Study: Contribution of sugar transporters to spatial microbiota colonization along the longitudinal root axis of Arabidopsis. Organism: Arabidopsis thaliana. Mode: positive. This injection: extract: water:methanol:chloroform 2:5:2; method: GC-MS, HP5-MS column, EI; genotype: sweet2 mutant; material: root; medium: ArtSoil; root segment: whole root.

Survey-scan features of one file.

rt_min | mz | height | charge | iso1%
6.17 | 211.0 | 2.0e3 | - | -
6.17 | 279.0 | 1.2e4 | 1 | 28
6.17 | 193.0 | 6.1e3 | 1 | 22
6.17 | 247.0 | 5.7e3 | 1 | 24
6.17 | 263.0 | 4.2e3 | - | -
6.17 | 177.0 | 3.7e3 | - | -
6.17 | 265.0 | 3.5e3 | 1 | 26
6.17 | 140.0 | 3.2e3 | - | -
6.17 | 205.0 | 2.7e3 | - | -
6.17 | 175.0 | 2.0e3 | - | -
6.17 | 203.0 | 2.0e3 | - | -
6.17 | 145.0 | 2.6e3 | - | -
6.18 | 185.0 | 7.5e3 | - | -
6.18 | 187.1 | 5.9e3 | 1 | 16
6.18 | 185.9 | 2.7e3 | - | -
6.18 | 256.0 | 2.1e3 | 1 | 28
6.18 | 104.0 | 3.2e3 | - | -
6.19 | 259.0 | 2.0e3 | 1 | 24
6.19 | 304.1 | 1.8e3 | 1 | 27
6.21 | 113.1 | 7.4e3 | - | -
6.21 | 99.1 | 4.2e3 | - | -
6.21 | 84.1 | 8.2e3 | - | -
6.21 | 112.1 | 3.4e3 | - | -
6.21 | 170.1 | 2.0e3 | - | -
6.21 | 66.9 | 4.4e3 | - | -
6.21 | 150.0 | 4.0e3 | - | -
6.22 | 88.0 | 1.5e4 | - | -
6.22 | 101.0 | 6.5e3 | - | -
6.22 | 102.0 | 5.3e3 | - | -
6.22 | 129.0 | 4.9e3 | - | -
6.22 | 87.0 | 4.8e3 | - | -
6.22 | 115.0 | 4.3e3 | - | -
6.22 | 203.0 | 3.4e3 | 1 | 23
6.22 | 88.9 | 3.2e3 | - | -
6.22 | 175.0 | 2.8e3 | - | -
6.27 | 146.1 | 4.3e3 | - | -
6.27 | 174.1 | 8.7e3 | - | -
6.27 | 285.0 | 1.9e3 | 1 | 27
6.29 | 221.1 | 4.3e3 | 1 | 23
6.29 | 251.0 | 2.5e3 | 1 | 25
6.30 | 197.0 | 2.6e3 | - | -
6.31 | 129.1 | 5.1e3 | - | -
6.31 | 83.0 | 2.3e3 | - | -
6.31 | 132.0 | 9.7e3 | - | -
6.31 | 145.0 | 2.9e3 | - | -
6.31 | 116.0 | 2.0e3 | - | -
6.35 | 105.0 | 7.4e3 | - | -
6.35 | 120.0 | 2.6e3 | - | -
6.37 | 177.1 | 1.1e4 | 1 | 17
6.37 | 133.0 | 8.4e3 | - | -
6.37 | 161.0 | 5.0e3 | 1 | 19
6.37 | 205.0 | 8.9e3 | - | -
6.37 | 206.0 | 2.4e3 | - | -
6.38 | 207.0 | 5.3e3 | 1 | 19
6.38 | 281.0 | 2.0e3 | 1 | 28
6.40 | 111.0 | 1.8e3 | - | -
6.42 | 66.9 | 2.0e3 | - | -
6.44 | 173.1 | 4.6e3 | - | -
6.46 | 145.0 | 6.4e3 | - | -
6.46 | 83.0 | 3.9e3 | - | -
6.46 | 201.1 | 1.4e4 | 1 | 18
6.46 | 117.0 | 7.2e3 | - | -
6.46 | 160.0 | 6.7e3 | 1 | 15
6.46 | 98.1 | 4.7e3 | - | -
6.46 | 144.0 | 4.3e3 | - | -
6.46 | 129.0 | 4.1e3 | - | -
6.50 | 146.1 | 5.0e3 | - | -
6.50 | 154.0 | 5.7e3 | 1 | 18
6.50 | 156.0 | 2.0e3 | - | -
6.50 | 174.0 | 1.9e3 | - | -
6.51 | 120.0 | 2.9e3 | - | -
6.52 | 170.0 | 7.6e3 | 1 | 15
6.52 | 217.0 | 7.2e3 | 1 | 25
6.57 | 154.0 | 9.8e3 | 1 | 19
6.62 | 145.0 | 1.2e4 | - | -
6.62 | 159.1 | 1.1e4 | - | -
6.62 | 129.0 | 9.4e3 | - | -
6.62 | 109.0 | 5.1e3 | - | -
6.62 | 111.0 | 4.5e3 | - | -
6.62 | 146.1 | 4.4e3 | - | -
6.62 | 117.0 | 1.2e4 | - | -
6.62 | 187.1 | 7.2e3 | 1 | 21
6.62 | 115.0 | 7.2e3 | - | -
6.62 | 143.0 | 5.5e3 | - | -
6.62 | 160.1 | 5.5e3 | - | -
6.62 | 173.0 | 3.4e3 | - | -
6.62 | 67.0 | 3.0e3 | - | -
6.62 | 144.0 | 2.1e3 | - | -
6.63 | 95.0 | 2.0e3 | - | -
6.63 | 113.1 | 1.3e4 | 1 | 14
6.63 | 70.1 | 1.5e4 | - | -
6.63 | 84.1 | 1.3e4 | - | -
6.63 | 99.0 | 4.8e3 | - | -
6.63 | 112.1 | 4.3e3 | - | -
6.63 | 98.0 | 3.6e3 | - | -
6.63 | 170.1 | 1.8e3 | - | -
6.65 | 92.0 | 2.2e3 | - | -
6.67 | 244.0 | 9.2e3 | 1 | 19
6.67 | 151.0 | 5.6e3 | - | -
6.67 | 152.0 | 2.1e3 | - | -
